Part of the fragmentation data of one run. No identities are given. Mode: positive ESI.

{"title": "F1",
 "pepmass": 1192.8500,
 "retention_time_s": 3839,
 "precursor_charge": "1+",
 "peaks": [[490.7245,21],[564.4565,20],[590.3842,21],[609.3761,26],[668.9445,21],[831.2334,31],[849.2971,26],[858.4894,26],[957.0953,26],[1135.5232,21],[1149.5519,46],[1158.4414,31],[1175.1796,100],[1176.2755,40]]}

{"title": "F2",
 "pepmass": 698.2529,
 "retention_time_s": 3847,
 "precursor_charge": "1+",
 "peaks": [[149.0448,61],[167.0554,24],[209.0114,4],[221.0842,100],[225.0428,87],[227.0220,5],[239.0947,68],[281.0510,30],[295.1030,43],[299.0617,55],[313.1136,8],[355.0696,11],[359.0291,3],[369.1217,19]]}

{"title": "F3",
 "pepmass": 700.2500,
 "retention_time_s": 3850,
 "peaks": [[149.0447,76],[167.0551,29],[221.0838,90],[222.0843,29],[223.0800,25],[225.0425,100],[226.0426,24],[227.0387,32],[239.0943,58],[241.0907,18],[281.0507,22],[299.0614,40],[300.0611,17],[301.0580,23]]}

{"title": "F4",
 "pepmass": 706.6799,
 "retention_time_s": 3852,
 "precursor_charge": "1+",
 "peaks": [[107.0208,5],[184.0729,100],[185.0773,16],[200.9860,4],[247.8827,4],[307.3120,5],[315.1458,5],[379.3049,6],[391.9357,5],[428.0872,5],[703.8223,5]]}

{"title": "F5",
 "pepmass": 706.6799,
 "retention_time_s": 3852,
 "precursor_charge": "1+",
 "peaks": [[184.0982,64],[185.0632,10],[579.6343,10],[580.5880,19],[581.5659,11],[631.9039,63],[648.0206,17],[649.1661,30],[649.8506,100],[651.5717,18],[659.8868,12],[688.9723,47],[689.9170,38],[691.0228,16]]}

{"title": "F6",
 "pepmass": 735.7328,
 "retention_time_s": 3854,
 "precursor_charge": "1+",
 "peaks": [[184.1540,75],[569.7129,9],[594.7168,25],[630.8516,43],[648.8031,100],[651.7963,6],[652.8418,34],[653.8218,23],[677.8602,8],[691.8533,20],[692.9053,15],[716.8665,15],[717.9022,30],[718.9790,13]]}

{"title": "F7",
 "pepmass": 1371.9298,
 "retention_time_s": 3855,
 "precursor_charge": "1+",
 "peaks": [[490.7411,42],[548.7528,31],[549.7855,40],[668.7857,53],[732.4844,34],[808.8470,31],[824.0858,84],[824.7703,86],[1004.1980,36],[1087.2351,33],[1216.3019,30],[1307.9070,33],[1354.5416,100],[1363.0437,41]]}

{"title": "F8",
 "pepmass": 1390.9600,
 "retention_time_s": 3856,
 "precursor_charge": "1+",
 "peaks": [[541.7479,39],[680.9778,56],[792.7649,40],[825.8453,46],[826.6646,68],[843.8512,56],[844.7593,92],[1026.0983,100],[1027.3188,51],[1187.1467,40],[1189.2850,39],[1279.0015,51],[1373.5747,89],[1375.0127,40]]}

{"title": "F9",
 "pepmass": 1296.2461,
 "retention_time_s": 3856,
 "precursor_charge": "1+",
 "peaks": [[472.6688,27],[667.5825,32],[685.1247,30],[736.6731,41],[815.9862,30],[896.3253,81],[994.2531,30],[1018.0780,26],[1098.9032,31],[1233.5831,43],[1239.3219,41],[1277.7678,77],[1278.5853,100],[1286.7644,34]]}

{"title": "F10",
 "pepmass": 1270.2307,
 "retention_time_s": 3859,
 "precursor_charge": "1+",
 "peaks": [[473.3273,16],[587.9448,17],[638.5302,27],[646.7112,21],[686.8364,14],[709.6201,19],[733.0629,17],[774.9452,16],[816.9518,15],[999.9994,18],[1012.4148,17],[1224.6069,21],[1238.5792,31],[1252.2649,100]]}

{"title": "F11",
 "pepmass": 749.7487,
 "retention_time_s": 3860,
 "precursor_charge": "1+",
 "peaks": [[184.1013,56],[465.5453,7],[564.7960,8],[608.8587,16],[625.7440,9],[689.8003,16],[692.0679,11],[693.7968,15],[707.8746,11],[714.9008,7],[718.0533,10],[730.9268,10],[731.9103,100],[732.9493,26]]}

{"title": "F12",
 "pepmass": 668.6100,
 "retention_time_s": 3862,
 "peaks": [[200.1366,4],[264.2677,21],[283.2617,18],[311.2939,78],[312.2971,100],[313.3003,39],[366.7010,4],[486.4182,4],[491.0439,4],[538.5558,6],[601.9115,4],[612.4651,11],[646.2183,4],[650.6342,17]]}

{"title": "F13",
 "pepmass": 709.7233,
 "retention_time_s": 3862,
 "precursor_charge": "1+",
 "peaks": [[97.1016,5],[123.1166,5],[167.0865,5],[184.0734,9],[494.8511,4],[512.7393,5],[552.3487,5],[569.3158,5],[597.4456,26],[608.3909,4],[628.8810,4],[653.5040,100],[685.6434,4],[698.7253,6]]}

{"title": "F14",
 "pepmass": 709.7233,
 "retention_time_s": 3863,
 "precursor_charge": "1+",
 "peaks": [[604.8272,11],[622.9302,30],[633.9961,7],[646.8964,3],[651.0414,3],[651.8359,10],[653.7617,100],[654.5209,7],[664.6447,12],[674.9435,5],[690.9089,15],[691.9320,36],[692.8630,28],[693.8607,3]]}

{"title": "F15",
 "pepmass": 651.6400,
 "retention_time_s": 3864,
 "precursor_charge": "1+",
 "peaks": [[520.8628,3],[550.8027,2],[551.8595,3],[588.9339,3],[594.0475,4],[595.5361,2],[605.9124,2],[615.8324,3],[616.7977,2],[619.6925,4],[631.9788,4],[632.9133,7],[633.8642,100],[634.8658,24]]}

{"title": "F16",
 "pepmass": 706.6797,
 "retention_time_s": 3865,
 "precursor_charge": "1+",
 "peaks": [[579.5927,6],[580.4988,14],[630.8809,41],[645.8159,5],[648.7808,100],[649.7616,3],[658.9736,10],[659.8802,8],[671.9285,5],[674.9098,4],[687.8380,6],[688.9059,64],[689.8628,17],[690.5385,3]]}

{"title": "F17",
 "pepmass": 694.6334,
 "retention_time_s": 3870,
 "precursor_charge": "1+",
 "peaks": [[618.8600,3],[631.8738,12],[634.8640,3],[636.8708,9],[638.6796,6],[649.0156,5],[649.7492,6],[658.8890,16],[659.7984,29],[664.8335,4],[675.8896,40],[676.9389,100],[677.8288,63],[679.1136,3]]}

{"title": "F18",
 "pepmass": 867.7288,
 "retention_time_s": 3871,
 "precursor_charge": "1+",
 "peaks": [[184.1912,82],[496.7627,26],[497.7497,37],[498.7375,7],[682.8124,6],[684.9077,6],[726.9084,15],[780.7109,8],[806.9393,8],[807.9264,100],[808.9147,95],[809.7729,5],[824.8701,6],[850.0013,50]]}

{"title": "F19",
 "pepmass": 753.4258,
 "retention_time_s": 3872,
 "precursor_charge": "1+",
 "peaks": [[279.3432,4],[340.1580,34],[360.7353,3],[378.3512,4],[390.4514,8],[391.4343,5],[622.9409,4],[641.7688,4],[697.7091,49],[709.8481,5],[710.8617,3],[734.1691,3],[735.3531,15],[736.4236,100]]}

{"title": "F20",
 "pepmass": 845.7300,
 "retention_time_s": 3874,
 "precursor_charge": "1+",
 "peaks": [[184.1009,100],[185.0944,22],[186.1233,7],[589.7634,2],[659.8324,6],[660.8003,72],[661.7881,1],[787.0519,1],[787.9800,1],[827.0502,5],[827.9890,21]]}

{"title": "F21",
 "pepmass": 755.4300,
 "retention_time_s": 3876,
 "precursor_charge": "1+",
 "peaks": [[249.2738,3],[340.1579,12],[341.2113,8],[342.2328,19],[364.4367,9],[392.4315,8],[473.6594,3],[624.8926,5],[656.9554,3],[698.7493,6],[699.8594,4],[708.7911,3],[737.1306,21],[738.4984,100]]}

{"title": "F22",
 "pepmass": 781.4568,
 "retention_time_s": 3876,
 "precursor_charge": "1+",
 "peaks": [[120.9659,10],[146.9816,71],[164.0081,9],[184.0732,7],[292.2979,8],[576.5038,4],[597.4861,7],[598.4838,5],[634.6470,7],[635.6463,5],[656.6282,100],[657.6335,45],[737.5400,5],[738.5477,5]]}

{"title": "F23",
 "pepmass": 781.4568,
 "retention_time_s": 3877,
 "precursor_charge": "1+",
 "peaks": [[390.4099,17],[391.4468,12],[597.6837,4],[655.8130,4],[656.8521,100],[657.8785,48],[683.8901,8],[721.6603,22],[722.7017,10],[737.1500,4],[737.8237,16],[738.8169,9],[762.8860,8],[763.9426,16]]}

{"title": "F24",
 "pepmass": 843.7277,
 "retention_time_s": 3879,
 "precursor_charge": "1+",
 "peaks": [[184.1882,100],[185.1370,5],[657.9828,1],[658.8018,15],[784.9547,1],[825.2063,1],[826.0497,18]]}

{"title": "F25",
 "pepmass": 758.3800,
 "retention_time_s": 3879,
 "peaks": [[184.1622,100],[184.9094,4],[281.3069,6],[363.8805,4],[381.6591,8],[429.3383,5],[503.4433,7],[522.8801,3],[617.9331,7],[627.1240,3],[640.8954,8],[740.1013,24],[740.9520,41],[741.8737,4]]}

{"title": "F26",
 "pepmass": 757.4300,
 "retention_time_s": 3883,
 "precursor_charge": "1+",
 "peaks": [[184.0633,9],[341.1069,12],[342.2347,16],[343.2068,14],[364.4259,14],[365.4224,14],[383.6529,11],[392.4238,24],[616.8489,13],[697.9176,18],[698.9111,10],[738.8209,20],[739.9530,81],[740.6353,100]]}

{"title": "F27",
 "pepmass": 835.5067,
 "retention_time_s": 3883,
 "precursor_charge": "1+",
 "peaks": [[146.9814,14],[184.0729,34],[264.2685,63],[265.2720,28],[278.2846,6],[280.2985,10],[282.2792,5],[292.2997,100],[293.3027,41],[310.3114,12],[652.5997,82],[657.6779,5],[748.4933,19],[776.5920,25]]}

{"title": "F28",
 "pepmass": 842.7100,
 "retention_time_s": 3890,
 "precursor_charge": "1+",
 "peaks": [[184.1700,100],[185.1529,13],[185.9056,2],[657.8403,89],[658.8303,3],[659.7811,2],[701.9851,2],[781.9957,4],[782.9243,16],[783.9753,13],[785.1876,1],[824.0791,3],[825.0026,38]]}

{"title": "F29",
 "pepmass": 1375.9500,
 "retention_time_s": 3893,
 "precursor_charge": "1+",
 "peaks": [[549.6245,44],[797.7959,51],[902.8595,96],[958.2233,52],[1036.2599,31],[1046.4930,38],[1110.0863,44],[1119.4933,44],[1173.3199,59],[1264.3865,40],[1340.4734,95],[1341.4600,57],[1357.3079,42],[1359.5231,100]]}

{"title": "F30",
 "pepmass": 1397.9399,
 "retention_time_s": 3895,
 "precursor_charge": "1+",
 "peaks": [[547.6222,26],[548.6445,28],[549.7274,9],[575.6773,24],[576.7025,29],[577.6949,10],[821.6913,62],[822.6802,83],[823.6688,32],[831.7384,3],[832.7452,4],[849.7358,61],[850.7129,100],[851.6964,36]]}

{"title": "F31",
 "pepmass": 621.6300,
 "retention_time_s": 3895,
 "peaks": [[299.7037,3],[340.7018,3],[548.0530,3],[561.7430,9],[563.2125,4],[563.9349,4],[565.7366,4],[577.9159,3],[579.8207,3],[585.8578,9],[589.9390,3],[593.9927,14],[603.8104,100],[604.9135,63]]}

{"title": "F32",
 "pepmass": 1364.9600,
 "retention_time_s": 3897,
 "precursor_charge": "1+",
 "peaks": [[358.3828,38],[425.4723,28],[607.3204,26],[687.6057,32],[854.0128,100],[886.2079,31],[944.9408,21],[971.9292,47],[1206.2362,54],[1215.7974,62],[1237.1272,27],[1254.3397,51],[1337.3556,93],[1347.3586,36]]}

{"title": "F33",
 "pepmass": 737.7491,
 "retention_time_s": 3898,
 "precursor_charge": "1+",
 "peaks": [[185.1357,10],[551.7585,32],[593.8781,12],[613.7654,9],[675.0137,11],[677.8235,13],[679.8994,27],[681.8618,35],[691.8191,11],[693.2488,9],[702.8853,100],[706.0166,17],[719.8999,77],[720.8765,45]]}

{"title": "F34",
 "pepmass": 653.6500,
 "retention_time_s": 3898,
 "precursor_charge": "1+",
 "peaks": [[522.7811,2],[597.6584,1],[617.0787,1],[617.9789,1],[633.9885,6],[634.9188,40],[635.8732,100],[636.8667,3]]}

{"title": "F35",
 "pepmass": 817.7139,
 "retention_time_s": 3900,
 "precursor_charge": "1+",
 "peaks": [[184.1298,100],[185.1189,14],[633.7964,9],[801.0043,13],[801.8856,1]]}

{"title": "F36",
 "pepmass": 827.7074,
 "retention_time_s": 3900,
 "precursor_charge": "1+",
 "peaks": [[184.1464,90],[185.1624,5],[360.2110,7],[571.7348,7],[575.6841,12],[599.7410,6],[686.9484,50],[768.1534,8],[768.9485,14],[770.0282,11],[771.8479,5],[809.2146,10],[809.9739,100],[810.9957,6]]}

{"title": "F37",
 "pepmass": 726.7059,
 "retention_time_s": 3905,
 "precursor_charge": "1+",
 "peaks": [[339.3917,9],[363.3878,29],[364.3514,100],[390.3966,51],[608.8970,10],[666.6862,14],[667.8505,15],[668.9011,48],[669.8134,16],[670.7750,10],[683.7815,9],[707.8461,58],[708.8271,93],[709.8009,17]]}

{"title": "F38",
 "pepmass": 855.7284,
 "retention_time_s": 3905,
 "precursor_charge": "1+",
 "peaks": [[184.1983,63],[599.7543,1],[672.9872,2],[713.9316,8],[714.9417,100],[715.9786,3],[796.0428,3],[796.9156,23],[798.1007,3],[820.0875,1],[838.0018,41],[838.9279,3],[843.3921,1]]}

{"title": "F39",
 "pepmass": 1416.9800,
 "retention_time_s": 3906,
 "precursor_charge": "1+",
 "peaks": [[550.8251,32],[734.8685,33],[829.9042,25],[843.7440,100],[845.3169,46],[867.4923,24],[871.6947,27],[1034.1636,43],[1053.2177,74],[1188.9926,34],[1358.4503,42],[1374.7291,29],[1398.6154,80],[1399.5247,87]]}

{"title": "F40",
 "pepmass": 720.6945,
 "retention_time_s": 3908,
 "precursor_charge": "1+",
 "peaks": [[184.1505,53],[450.4799,18],[451.4399,26],[576.6934,11],[577.6694,21],[579.6851,24],[593.6208,12],[644.8813,42],[662.9073,67],[685.9459,17],[701.9025,20],[702.9320,100],[703.8875,44],[705.8768,15]]}

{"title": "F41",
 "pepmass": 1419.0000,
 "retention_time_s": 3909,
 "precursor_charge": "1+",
 "peaks": [[547.7065,23],[575.6541,17],[576.7791,11],[825.7146,51],[826.7634,45],[843.7800,55],[844.7317,76],[853.7455,64],[854.6987,30],[871.7922,100],[872.7585,54],[1164.0013,9],[1165.0822,10],[1400.9099,13]]}

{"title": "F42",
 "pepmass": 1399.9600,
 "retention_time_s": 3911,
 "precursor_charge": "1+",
 "peaks": [[548.7551,21],[549.7187,40],[576.8126,21],[578.7373,16],[821.7832,21],[822.8468,26],[823.7557,49],[824.7598,59],[825.7610,36],[849.8457,23],[850.7224,67],[851.7646,100],[852.7650,70],[853.8096,18]]}

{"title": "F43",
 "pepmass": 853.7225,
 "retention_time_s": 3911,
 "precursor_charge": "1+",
 "peaks": [[179.0412,5],[184.0731,100],[243.1933,4],[278.9396,9],[391.2405,5],[536.8016,4],[551.0554,5],[590.1664,5],[650.6359,10],[660.3989,5],[670.6365,13],[712.6398,7],[760.5620,5],[794.6232,11]]}

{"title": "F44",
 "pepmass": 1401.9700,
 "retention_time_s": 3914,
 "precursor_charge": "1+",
 "peaks": [[763.1433,56],[796.8124,50],[799.8223,45],[809.6676,45],[822.8262,53],[841.0593,45],[852.0403,56],[853.8721,52],[885.0366,57],[928.1660,68],[1005.0767,47],[1365.6965,51],[1373.4968,50],[1384.0061,100]]}

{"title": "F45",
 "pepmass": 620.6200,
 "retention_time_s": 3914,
 "peaks": [[267.1727,1],[589.8644,3],[590.8384,15],[592.8984,2],[600.9477,2],[601.9543,24],[602.8564,100],[603.9016,3]]}

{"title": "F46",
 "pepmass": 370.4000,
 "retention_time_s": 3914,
 "peaks": [[136.0924,4],[161.1988,9],[195.1618,31],[195.9160,4],[226.2729,5],[227.8292,9],[295.1672,24],[301.2323,16],[302.0328,4],[311.2286,13],[312.3185,5],[313.3637,8],[329.0817,76],[353.3630,100]]}

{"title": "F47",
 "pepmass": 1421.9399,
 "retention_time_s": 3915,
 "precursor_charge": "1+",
 "peaks": [[95.0856,6],[97.1013,3],[109.1013,3],[121.1011,3],[135.1168,4],[176.9921,3],[237.2212,6],[256.9585,11],[265.2522,3],[274.9691,100],[547.4713,15],[573.4868,33],[575.5023,34],[601.5182,13]]}

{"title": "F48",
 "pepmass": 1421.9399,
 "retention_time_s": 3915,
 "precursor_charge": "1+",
 "peaks": [[547.7142,12],[573.7190,34],[575.7511,37],[601.7749,16],[803.7035,2],[821.6959,35],[829.8583,5],[831.7861,4],[847.7360,100],[848.9094,7],[849.7511,98],[850.4708,4],[857.8047,2],[875.8027,43]]}

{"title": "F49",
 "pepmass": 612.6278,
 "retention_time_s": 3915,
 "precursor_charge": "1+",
 "peaks": [[355.2724,42],[356.2886,34],[357.2476,100],[371.1230,8],[524.8541,8],[547.7994,16],[552.7338,11],[559.8600,8],[566.8314,8],[576.8333,8],[577.9550,18],[593.9891,25],[594.8167,65],[595.7737,26]]}

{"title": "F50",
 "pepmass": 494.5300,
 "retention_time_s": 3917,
 "peaks": [[450.8247,61],[476.6752,100]]}

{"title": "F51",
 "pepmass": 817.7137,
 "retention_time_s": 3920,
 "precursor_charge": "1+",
 "peaks": [[184.1553,100],[185.2049,3],[632.8494,8],[676.8397,10],[799.9116,14]]}

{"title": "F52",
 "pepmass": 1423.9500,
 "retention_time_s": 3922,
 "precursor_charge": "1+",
 "peaks": [[95.0856,4],[256.9578,11],[274.9691,100],[275.9723,8],[276.9720,5],[547.4681,5],[548.4739,7],[573.4881,15],[574.4888,24],[575.4987,22],[576.5060,19],[577.5111,11],[601.5121,5],[602.5213,7]]}

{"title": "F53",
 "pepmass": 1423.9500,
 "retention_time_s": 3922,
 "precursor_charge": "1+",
 "peaks": [[573.7225,26],[574.6946,28],[575.7017,36],[576.7075,31],[821.6887,27],[822.6852,34],[847.7323,74],[848.7153,100],[849.7288,97],[850.7335,95],[851.6940,36],[875.7301,30],[876.7394,40],[877.8185,17]]}

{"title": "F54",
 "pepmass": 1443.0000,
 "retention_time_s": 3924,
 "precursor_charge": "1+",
 "peaks": [[803.0481,35],[847.6182,37],[849.5985,46],[853.7917,31],[867.7130,37],[869.7883,100],[870.5717,44],[876.6423,52],[877.7229,38],[906.1998,30],[1078.9844,98],[1188.1385,71],[1241.4681,49],[1425.5530,63]]}

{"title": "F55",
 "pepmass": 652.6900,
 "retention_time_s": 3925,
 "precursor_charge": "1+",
 "peaks": [[606.8765,3],[616.8837,7],[633.9252,23],[634.9192,100],[635.7890,8]]}

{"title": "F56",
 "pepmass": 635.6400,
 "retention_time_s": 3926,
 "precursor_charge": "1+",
 "peaks": [[92.9650,34],[95.0855,100],[97.1013,54],[109.1010,46],[123.1166,45],[147.1168,62],[148.0032,33],[163.1130,29],[198.8490,35],[198.8968,36],[285.2120,34],[298.2291,37],[427.3206,83],[539.1746,40]]}

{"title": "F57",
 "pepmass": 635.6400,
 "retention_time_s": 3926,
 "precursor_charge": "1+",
 "peaks": [[427.4743,16],[494.8379,6],[575.8151,14],[578.7999,6],[579.7223,22],[589.9112,6],[599.8984,19],[601.0431,6],[601.9694,7],[603.8220,13],[607.9882,10],[617.1464,8],[617.8479,100],[618.7716,29]]}

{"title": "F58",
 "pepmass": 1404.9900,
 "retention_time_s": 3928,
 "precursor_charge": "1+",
 "peaks": [[696.8456,41],[766.8066,28],[802.8805,31],[818.6791,29],[831.1207,25],[1041.1672,38],[1067.0990,45],[1184.4672,27],[1202.4298,100],[1217.3690,27],[1253.3782,27],[1345.1375,72],[1386.9924,45],[1387.9252,70]]}

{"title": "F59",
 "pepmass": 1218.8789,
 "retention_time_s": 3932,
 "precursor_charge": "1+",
 "peaks": [[364.4084,16],[510.6718,16],[559.7921,16],[561.8423,45],[616.6995,21],[631.6416,21],[632.5552,16],[664.9875,16],[714.1158,19],[993.8459,28],[1159.2991,20],[1163.7200,17],[1183.1724,23],[1201.4567,100]]}

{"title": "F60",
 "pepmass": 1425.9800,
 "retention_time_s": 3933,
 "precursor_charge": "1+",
 "peaks": [[574.7222,19],[575.6826,31],[576.7072,36],[577.7308,29],[847.7871,19],[848.6577,54],[849.7432,77],[850.7462,100],[851.7574,80],[852.7937,54],[853.8282,22],[865.7238,25],[877.8412,25],[879.8435,19]]}

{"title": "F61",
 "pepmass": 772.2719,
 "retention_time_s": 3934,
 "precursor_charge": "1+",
 "peaks": [[149.0448,56],[167.0553,22],[184.0732,47],[221.0841,100],[225.0427,79],[227.0220,5],[239.0946,62],[281.0510,26],[285.0096,3],[295.1029,32],[299.0617,49],[313.1133,6],[355.0697,13],[369.1216,12]]}

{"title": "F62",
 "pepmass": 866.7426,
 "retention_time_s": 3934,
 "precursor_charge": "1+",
 "peaks": [[120.9662,15],[146.9815,50],[184.0732,100],[207.9976,90],[264.2690,8],[445.3370,4],[497.5441,9],[659.5969,22],[661.6019,10],[681.5724,9],[683.5580,11],[683.6567,51],[806.6415,5],[807.6506,28]]}

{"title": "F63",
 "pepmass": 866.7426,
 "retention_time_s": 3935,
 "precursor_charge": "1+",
 "peaks": [[496.7097,8],[497.8217,8],[659.8672,7],[681.7316,6],[683.9459,9],[686.9165,11],[704.9132,7],[725.9092,6],[757.8998,5],[779.7549,10],[806.8894,14],[807.8827,100],[848.9720,83],[850.0853,6]]}

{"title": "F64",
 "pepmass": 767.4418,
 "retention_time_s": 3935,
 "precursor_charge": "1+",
 "peaks": [[340.1685,48],[625.8373,11],[637.0259,6],[669.9187,8],[693.9131,8],[707.4960,16],[708.7490,10],[711.0911,10],[711.8300,47],[723.7665,19],[724.8304,9],[748.8822,27],[749.9155,85],[750.7084,100]]}

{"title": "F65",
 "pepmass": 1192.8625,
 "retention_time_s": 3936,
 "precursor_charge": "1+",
 "peaks": [[563.7987,33],[590.7008,33],[596.8396,36],[604.6428,41],[606.6603,64],[609.7494,30],[610.7656,26],[686.8368,39],[688.9860,33],[927.1528,27],[960.1625,30],[1135.3048,30],[1175.1451,100],[1175.8279,50]]}

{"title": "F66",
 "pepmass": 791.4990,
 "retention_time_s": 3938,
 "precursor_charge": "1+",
 "peaks": [[322.2841,38],[323.2258,9],[417.6685,33],[435.6820,100],[605.8597,12],[606.8094,12],[607.8715,87],[651.9828,9],[668.9028,32],[694.9548,13],[734.0032,7],[773.9362,23],[775.0023,54],[775.6836,79]]}

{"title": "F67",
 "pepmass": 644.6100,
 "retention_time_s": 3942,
 "peaks": [[396.7130,2],[459.4083,2],[512.9766,3],[513.9036,2],[581.7087,2],[584.7538,4],[586.7672,4],[587.9838,3],[588.8016,8],[609.2415,4],[609.9733,3],[614.8725,7],[626.8201,100],[627.8118,20]]}

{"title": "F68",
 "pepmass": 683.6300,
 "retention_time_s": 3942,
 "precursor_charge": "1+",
 "peaks": [[354.9920,1],[409.6509,1],[429.2591,6],[552.8365,14],[578.7163,4],[593.8757,1],[625.8574,4],[627.8127,1],[646.9467,3],[647.8481,7],[664.9116,49],[665.9053,100],[666.8035,5]]}

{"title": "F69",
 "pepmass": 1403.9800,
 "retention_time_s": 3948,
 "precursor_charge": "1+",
 "peaks": [[577.6830,50],[714.9703,45],[749.7166,39],[817.7925,46],[827.7802,34],[1014.2152,39],[1037.0514,86],[1062.8879,35],[1138.1073,50],[1180.9421,33],[1207.3015,69],[1271.5856,75],[1352.3416,49],[1386.3713,100]]}

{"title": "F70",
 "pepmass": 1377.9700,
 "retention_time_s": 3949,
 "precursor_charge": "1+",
 "peaks": [[689.1154,36],[817.8168,44],[863.0535,37],[864.0743,40],[980.2009,47],[1013.4465,78],[1094.1371,52],[1175.1891,74],[1277.7798,38],[1286.9453,42],[1320.3397,46],[1341.6301,53],[1346.2455,40],[1360.3562,100]]}

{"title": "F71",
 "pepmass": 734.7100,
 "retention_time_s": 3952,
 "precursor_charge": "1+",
 "peaks": [[184.1187,100],[185.0122,8],[491.7007,9],[519.7229,15],[549.7693,7],[593.8455,9],[601.7922,8],[658.9712,41],[676.8983,44],[690.0516,9],[699.8993,15],[715.9266,15],[716.9977,60],[717.9114,48]]}

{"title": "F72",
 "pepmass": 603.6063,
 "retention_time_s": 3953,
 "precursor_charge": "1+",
 "peaks": [[463.6507,13],[477.6757,13],[491.6986,10],[505.7138,12],[519.7178,13],[529.7280,5],[533.7334,7],[545.7319,5],[547.7545,6],[567.8387,9],[573.9404,8],[584.8826,5],[585.8286,100],[586.7739,7]]}

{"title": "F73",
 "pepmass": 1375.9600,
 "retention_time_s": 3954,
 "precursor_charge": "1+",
 "peaks": [[675.9779,36],[789.0084,43],[789.8551,51],[793.8763,20],[808.9041,30],[971.0219,18],[1211.7087,20],[1213.2563,100],[1278.2917,23],[1295.7662,18],[1304.4161,41],[1344.5958,35],[1357.6693,24],[1358.3572,88]]}

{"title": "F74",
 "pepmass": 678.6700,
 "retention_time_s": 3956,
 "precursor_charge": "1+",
 "peaks": [[184.2290,2],[422.6710,1],[538.8011,1],[577.9144,2],[578.8889,6],[618.8111,2],[620.8899,10],[622.8023,2],[642.2004,2],[642.9951,2],[643.8945,2],[659.9712,9],[660.9159,100],[661.7710,18]]}

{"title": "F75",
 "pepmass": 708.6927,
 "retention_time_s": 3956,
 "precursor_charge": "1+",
 "peaks": [[411.4605,4],[465.6708,4],[603.7487,9],[621.8564,6],[632.8522,15],[645.9254,6],[650.8577,28],[651.7290,13],[652.7247,10],[663.6155,9],[672.9908,10],[689.9424,15],[690.9038,100],[691.9003,20]]}

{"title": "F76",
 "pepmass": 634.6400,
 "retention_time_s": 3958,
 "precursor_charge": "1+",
 "peaks": [[252.2682,11],[253.2716,13],[254.2750,3],[264.2685,75],[265.2718,100],[266.2751,34],[268.2996,20],[282.2791,18],[283.2822,23],[284.2854,8],[292.2995,5],[293.3028,8],[616.6356,12],[634.6338,6]]}

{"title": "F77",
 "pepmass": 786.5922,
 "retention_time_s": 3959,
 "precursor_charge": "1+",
 "peaks": [[184.1310,100],[364.4290,81],[390.4166,19],[391.4055,4],[392.4592,75],[393.1196,4],[396.1831,3],[504.6558,5],[601.7934,5],[645.9056,5],[728.9728,4],[768.0544,13],[768.9441,46],[769.9712,4]]}

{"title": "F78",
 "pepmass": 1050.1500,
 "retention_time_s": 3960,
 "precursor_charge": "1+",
 "peaks": [[268.2993,2],[269.3032,1],[296.3309,2],[297.3345,2],[507.5675,1],[524.5754,52],[525.5792,100],[526.5825,50]]}

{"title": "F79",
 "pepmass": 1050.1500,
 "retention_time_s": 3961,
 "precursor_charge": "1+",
 "peaks": [[524.8214,64],[525.7772,100],[526.7428,35],[527.5392,2]]}

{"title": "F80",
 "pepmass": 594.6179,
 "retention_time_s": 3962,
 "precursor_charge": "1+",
 "peaks": [[268.1963,10],[394.7141,6],[422.6777,17],[534.8497,6],[536.9164,5],[559.8278,20],[575.8682,9],[576.8622,100],[577.7625,69]]}

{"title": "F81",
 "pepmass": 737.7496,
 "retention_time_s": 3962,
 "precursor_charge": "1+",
 "peaks": [[632.8372,19],[650.8396,16],[653.8938,7],[664.1853,6],[675.0154,9],[678.1781,7],[679.3827,7],[680.1176,14],[681.8116,47],[701.8982,8],[702.8108,40],[719.2727,15],[720.0284,100],[720.9724,28]]}

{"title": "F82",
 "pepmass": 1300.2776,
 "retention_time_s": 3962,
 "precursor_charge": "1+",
 "peaks": [[623.3855,35],[696.0009,30],[702.6835,34],[747.2499,33],[776.8561,32],[884.9264,47],[926.0336,36],[992.9590,33],[1018.1151,42],[1059.3337,36],[1230.5007,44],[1282.6893,100],[1283.6399,58],[1288.2181,38]]}

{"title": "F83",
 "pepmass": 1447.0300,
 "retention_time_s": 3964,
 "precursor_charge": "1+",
 "peaks": [[575.6652,35],[576.8368,12],[717.6300,9],[718.7131,9],[773.8215,9],[843.7086,8],[853.7118,80],[854.7723,51],[871.7937,100],[872.6892,68],[881.7474,9],[882.7799,8],[899.7745,4],[900.8320,6]]}

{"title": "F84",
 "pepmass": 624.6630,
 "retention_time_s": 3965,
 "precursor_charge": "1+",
 "peaks": [[301.3047,15],[522.8378,14],[605.9149,21],[606.8870,100],[607.8627,9]]}

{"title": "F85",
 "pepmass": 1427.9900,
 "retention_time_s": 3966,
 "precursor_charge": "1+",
 "peaks": [[575.7809,15],[576.7057,41],[577.7293,34],[578.6895,17],[822.7629,8],[824.7523,6],[832.8954,5],[849.7145,19],[850.7059,69],[851.8368,100],[852.7389,68],[853.8717,22],[879.8367,9],[880.8038,11]]}

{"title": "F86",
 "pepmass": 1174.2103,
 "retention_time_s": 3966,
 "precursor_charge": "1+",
 "peaks": [[564.5358,4],[571.6788,5],[613.5752,5],[649.5114,4],[650.9424,100],[651.7439,4],[687.8801,3],[689.2292,3],[812.9893,3],[1012.1901,7],[1098.3390,3],[1142.2621,6],[1156.3445,20],[1160.8716,4]]}

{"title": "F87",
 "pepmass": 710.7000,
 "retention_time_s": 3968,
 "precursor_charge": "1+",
 "peaks": [[222.8915,5],[272.0600,5],[283.8884,5],[292.2974,8],[483.4693,8],[484.4697,7],[515.1733,5],[534.4757,7],[596.9437,5],[598.4440,26],[647.5761,5],[652.6527,10],[654.5080,100],[679.4178,5]]}

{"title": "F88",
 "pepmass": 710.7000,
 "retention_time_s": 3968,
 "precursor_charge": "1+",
 "peaks": [[482.6917,5],[484.6509,4],[493.6805,4],[634.7529,9],[647.8712,12],[652.8604,26],[653.7612,28],[654.7120,100],[655.7894,14],[665.3677,5],[675.7247,17],[691.8801,31],[692.8956,60],[693.8772,25]]}

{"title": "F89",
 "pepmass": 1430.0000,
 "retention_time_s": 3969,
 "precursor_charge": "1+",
 "peaks": [[579.7261,25],[721.8201,24],[808.1461,40],[825.6761,44],[843.9634,25],[850.9813,49],[851.7836,34],[853.0001,49],[854.0693,100],[854.8905,36],[1351.6758,44],[1353.1691,23],[1394.3390,27],[1412.5797,23]]}

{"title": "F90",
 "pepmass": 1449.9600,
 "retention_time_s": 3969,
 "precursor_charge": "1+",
 "peaks": [[95.0856,6],[109.1013,3],[121.1010,3],[135.1168,4],[176.9921,3],[237.2210,3],[256.9582,11],[265.2523,6],[274.9690,100],[573.4864,8],[575.5021,42],[601.5176,38],[603.5332,7],[875.4807,3]]}

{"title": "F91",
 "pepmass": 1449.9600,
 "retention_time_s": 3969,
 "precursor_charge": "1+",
 "peaks": [[573.7691,7],[575.7335,34],[601.7599,36],[603.8579,7],[821.6790,4],[847.7283,17],[849.7122,100],[850.6831,4],[857.7975,5],[875.0530,7],[875.7617,97],[876.7491,5],[877.8049,20],[903.7493,4]]}

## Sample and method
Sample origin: Homo sapiens
Mass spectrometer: LTQ Orbitrap Velos
Study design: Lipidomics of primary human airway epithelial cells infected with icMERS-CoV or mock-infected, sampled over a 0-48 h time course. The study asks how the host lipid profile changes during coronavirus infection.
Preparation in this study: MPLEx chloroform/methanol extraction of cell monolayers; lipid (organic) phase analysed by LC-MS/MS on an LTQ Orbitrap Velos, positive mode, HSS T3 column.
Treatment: mock infection
Material: primary human airway epithelial cells
Method: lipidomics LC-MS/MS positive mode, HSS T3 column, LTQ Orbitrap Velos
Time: 48 h
Title: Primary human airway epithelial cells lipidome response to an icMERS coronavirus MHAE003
